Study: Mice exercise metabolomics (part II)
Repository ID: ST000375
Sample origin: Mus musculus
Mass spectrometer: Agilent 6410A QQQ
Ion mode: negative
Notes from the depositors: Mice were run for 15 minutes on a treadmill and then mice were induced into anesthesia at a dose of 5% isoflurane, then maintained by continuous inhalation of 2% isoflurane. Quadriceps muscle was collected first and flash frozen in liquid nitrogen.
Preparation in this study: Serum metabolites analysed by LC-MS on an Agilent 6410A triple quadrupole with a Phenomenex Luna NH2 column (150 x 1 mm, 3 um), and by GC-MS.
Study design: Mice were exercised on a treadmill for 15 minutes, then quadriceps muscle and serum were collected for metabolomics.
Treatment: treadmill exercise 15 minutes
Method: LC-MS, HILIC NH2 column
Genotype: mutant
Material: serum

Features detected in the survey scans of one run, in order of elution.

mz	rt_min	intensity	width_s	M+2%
156.954	27.35	8.5e2	6	-
194.914	27.37	2.4e3	37	-
143.113	27.37	1.3e3	53	-
271.163	27.37	1.2e3	15	-
327.023	27.37	9.5e2	12	-
834.533	27.38	8.1e2	29	-
176.051	27.43	2.0e3	67	-
501.270	27.43	1.0e3	39	-
230.993	27.43	9.6e2	41	-
290.915	27.43	8.0e2	35	-
330.927	27.45	1.6e3	24	-
332.919	27.45	9.2e2	15	-
209.941	27.47	1.8e3	6	-
257.826	27.47	1.5e3	15	-
444.247	27.47	8.6e2	19	-
233.929	27.48	3.2e3	64	-
272.891	27.48	1.1e3	28	-
155.953	27.48	1.0e3	13	-
261.062	27.50	2.0e3	18	42
255.829	27.50	1.6e3	18	-
115.082	27.50	1.2e3	42	-
503.279	27.50	1.1e3	33	-
211.938	27.50	9.6e2	7	-
256.241	27.50	9.1e2	20	-
885.551	27.52	1.6e3	38	32
330.980	27.52	9.8e2	30	-
285.105	27.53	2.1e3	14	-
219.854	27.53	9.8e2	10	-
194.911	27.55	2.6e3	9	-
292.897	27.55	2.1e3	18	-
314.910	27.55	1.4e3	46	-
196.909	27.55	1.1e3	16	-
762.509	27.55	9.2e2	24	-
250.982	27.55	7.7e2	13	-
209.939	27.57	1.9e3	15	-
219.850	27.57	1.1e3	24	-
248.048	27.57	1.1e3	29	-
177.046	27.57	8.8e2	15	-
694.959	27.58	7.9e2	69	-
208.077	27.60	1.5e3	18	-
489.282	27.60	1.2e3	22	-
263.062	27.60	9.3e2	16	-
195.039	27.60	8.5e2	17	-
193.060	27.62	1.4e3	60	-
214.920	27.62	1.4e3	24	-
272.887	27.62	1.4e3	5	-
366.891	27.67	1.1e3	46	-
268.908	27.67	8.7e2	17	-
265.154	27.68	2.3e3	22	-
364.893	27.68	2.1e3	50	-
840.538	27.68	9.1e2	55	-
272.890	27.70	1.4e3	8	-
257.822	27.70	1.2e3	20	-
174.065	27.70	1.0e3	31	-
212.934	27.70	8.2e2	13	-
276.939	27.70	8.1e2	33	-
195.817	27.72	1.4e3	19	-
285.102	27.73	2.0e3	21	-
330.979	27.73	1.1e3	13	-
790.542	27.77	1.3e3	37	-
292.895	27.78	1.9e3	39	-
271.164	27.78	1.1e3	33	-
275.111	27.78	8.0e2	19	-
250.985	27.80	8.4e2	34	-
194.912	27.82	3.1e3	46	-
312.912	27.82	2.8e3	63	-
299.824	27.82	9.1e2	46	-
214.919	27.83	1.4e3	26	-
444.975	27.83	9.0e2	38	-
209.939	27.85	1.8e3	29	-
177.043	27.85	1.1e3	22	-
268.906	27.85	8.6e2	31	-
162.845	27.85	7.8e2	34	-
195.039	27.87	8.1e2	32	-
249.039	27.88	3.0e3	12	-
259.924	27.88	9.8e2	55	-
271.161	27.88	8.7e2	13	-
289.917	27.88	7.8e2	6	-
255.827	27.93	1.3e3	39	-
263.057	27.93	1.1e3	9	-
219.848	27.93	9.4e2	13	-
155.950	27.93	7.8e2	50	-
211.937	27.95	7.9e2	12	-
290.907	27.95	7.8e2	8	-
157.127	27.97	2.1e3	52	-
330.923	27.97	1.8e3	29	-
325.023	27.98	1.9e3	57	-
503.274	27.98	8.2e2	12	-
195.912	28.02	8.4e2	52	-
280.989	28.03	9.7e2	7	-
211.934	28.03	9.6e2	35	-
265.151	28.07	2.2e3	31	-
234.929	28.08	2.7e3	24	-
261.060	28.08	2.6e3	25	-
289.913	28.08	9.8e2	13	-
272.889	28.10	1.6e3	38	-
263.056	28.10	9.8e2	10	-
332.920	28.10	9.2e2	25	-
199.808	28.10	8.6e2	28	-
196.909	28.12	1.2e3	25	-
248.049	28.12	1.2e3	29	-
311.911	28.13	8.3e2	34	-
249.042	28.15	3.6e3	54	-
339.038	28.15	1.2e3	31	-
980.288	28.15	9.7e2	9	-
275.113	28.15	8.5e2	11	-
174.064	28.15	7.8e2	27	-
268.158	28.15	7.8e2	39	-
285.106	28.17	2.2e3	26	-
176.051	28.17	2.0e3	15	-
197.812	28.17	1.7e3	45	-
199.176	28.17	1.2e3	31	-
209.068	28.18	8.3e2	7	-
176.047	28.20	2.2e3	8	-
119.033	28.22	2.6e3	93	-
144.072	28.22	7.8e2	11	-
59.018	28.23	1.1e3	93	-
253.022	28.23	7.9e2	21	-
265.154	28.25	2.7e3	19	-
330.981	28.25	1.1e3	18	-
230.991	28.25	1.0e3	17	-
396.865	28.25	8.2e2	13	-
544.966	28.25	7.8e2	37	-
134.899	28.27	1.7e3	60	-
197.814	28.27	1.5e3	21	-
173.963	28.27	1.4e3	26	-
257.929	28.27	9.3e2	28	-
209.074	28.27	8.7e2	8	-
160.846	28.27	7.7e2	19	-
258.927	28.28	3.0e3	18	-
417.077	28.28	1.1e3	64	-
195.816	28.30	1.3e3	29	-
271.161	28.32	8.6e2	8	-
314.912	28.32	8.0e2	12	-
136.939	28.33	1.6e3	6	-
209.066	28.33	7.9e2	6	-
208.077	28.37	1.7e3	40	-
283.269	28.38	2.5e3	38	-
171.144	28.38	1.7e3	65	-
143.113	28.38	1.4e3	40	-
136.945	28.38	1.3e3	7	-
124.012	28.38	9.0e2	35	-
327.028	28.38	8.8e2	13	-
174.964	28.43	1.2e3	7	-
199.180	28.43	1.2e3	5	-
310.912	28.43	9.7e2	6	-
332.922	28.43	8.4e2	6	-
293.184	28.43	7.7e2	16	-
249.046	28.45	3.4e3	7	-
227.210	28.45	1.4e3	7	-
339.043	28.45	1.2e3	7	-
255.833	28.45	7.9e2	7	-
157.132	28.47	2.1e3	7	-
364.901	28.48	1.4e3	5	-
380.985	28.48	7.9e2	11	-
249.039	28.58	3.4e3	7	-
336.902	28.58	1.9e3	22	-
330.922	28.58	1.4e3	19	-
233.927	28.62	2.2e3	20	-
314.908	28.62	1.1e3	14	-
263.060	28.63	1.1e3	20	-
235.183	28.65	1.5e3	9	-
195.812	28.65	1.2e3	9	-
330.977	28.65	1.0e3	9	-
171.142	28.67	1.6e3	19	-
292.893	28.67	1.2e3	8	-
209.940	28.68	1.6e3	10	-
310.903	28.68	1.1e3	10	-
332.922	28.68	8.7e2	42	-
487.284	28.68	8.3e2	14	-
271.166	28.68	7.9e2	20	-
312.912	28.70	2.1e3	14	-
136.940	28.70	1.8e3	28	-
364.894	28.70	1.6e3	24	-
174.958	28.70	1.3e3	22	-
280.990	28.70	9.9e2	21	-
194.910	28.72	3.4e3	29	-
325.023	28.72	1.7e3	27	-
726.000	28.72	1.3e3	51	-
724.994	28.72	9.2e2	8	-
289.910	28.72	8.5e2	7	-
230.993	28.72	8.2e2	10	-
256.241	28.75	1.1e3	11	-
257.823	28.75	8.3e2	6	-
199.811	28.75	8.0e2	17	-
265.152	28.77	2.9e3	20	-
157.127	28.77	2.2e3	28	-
199.171	28.77	1.2e3	9	-
487.289	28.77	8.6e2	10	-
287.915	28.78	1.6e3	38	-
180.994	28.78	8.0e2	79	-
293.179	28.78	8.0e2	25	-
257.928	28.78	7.8e2	11	-
173.963	28.80	1.1e3	22	-
744.954	28.80	8.1e2	39	-
209.938	28.83	1.8e3	65	-
214.919	28.83	9.4e2	15	-
121.034	28.83	7.8e2	20	-
327.023	28.83	7.8e2	11	-
208.077	28.85	1.6e3	27	-
